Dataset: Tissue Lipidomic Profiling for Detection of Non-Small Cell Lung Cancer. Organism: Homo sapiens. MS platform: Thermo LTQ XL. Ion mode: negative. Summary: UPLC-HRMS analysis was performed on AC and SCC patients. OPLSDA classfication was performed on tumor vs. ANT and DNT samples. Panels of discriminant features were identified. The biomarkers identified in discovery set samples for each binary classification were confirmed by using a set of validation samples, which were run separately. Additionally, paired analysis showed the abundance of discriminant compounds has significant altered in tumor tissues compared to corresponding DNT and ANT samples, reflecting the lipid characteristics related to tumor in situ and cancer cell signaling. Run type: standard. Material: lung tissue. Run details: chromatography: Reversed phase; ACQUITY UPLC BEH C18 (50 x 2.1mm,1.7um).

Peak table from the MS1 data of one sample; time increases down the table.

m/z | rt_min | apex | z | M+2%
145.0507 | 5.81 | 5.4e4 | - | -
470.0253 | 5.81 | 4.6e4 | - | -
163.0506 | 5.81 | 3.7e4 | - | -
157.0862 | 5.81 | 3.0e4 | - | -
196.0511 | 5.81 | 2.9e4 | - | -
117.0545 | 5.81 | 2.7e4 | - | -
254.0142 | 5.81 | 2.6e4 | - | -
266.0397 | 5.81 | 2.5e4 | - | -
327.0715 | 5.81 | 2.2e4 | - | -
223.0456 | 5.81 | 1.8e4 | - | -
185.9682 | 5.83 | 3.6e4 | - | -
169.0863 | 5.83 | 3.3e4 | - | -
121.0032 | 5.83 | 3.2e4 | - | -
186.1130 | 5.83 | 3.0e4 | - | -
306.9382 | 5.83 | 2.8e4 | - | -
109.9984 | 5.83 | 2.0e4 | - | -
373.1420 | 5.83 | 1.8e4 | - | -
974.9780 | 5.85 | 3.6e4 | - | -
548.1503 | 5.85 | 3.6e4 | - | -
289.0126 | 5.85 | 3.2e4 | - | -
202.0618 | 5.85 | 2.6e4 | - | -
193.0512 | 5.85 | 2.5e4 | - | -
257.9683 | 5.85 | 2.4e4 | - | -
170.0716 | 5.85 | 2.3e4 | - | -
442.9975 | 5.85 | 1.9e4 | - | -
649.5537 | 5.87 | 5.5e4 | - | -
591.0778 | 5.87 | 3.3e4 | - | -
166.0139 | 5.87 | 3.0e4 | - | -
177.0187 | 5.87 | 2.9e4 | - | -
204.9400 | 5.87 | 2.9e4 | - | -
125.0233 | 5.87 | 2.6e4 | - | -
363.0104 | 5.87 | 2.5e4 | - | -
222.0782 | 5.87 | 2.3e4 | - | -
225.0779 | 5.87 | 2.2e4 | - | -
537.1082 | 5.89 | 3.8e4 | - | -
180.0297 | 5.89 | 3.7e4 | - | -
116.9273 | 5.89 | 3.3e4 | - | -
193.0294 | 5.89 | 3.1e4 | - | -
204.0299 | 5.89 | 2.9e4 | - | -
249.0786 | 5.89 | 2.8e4 | - | -
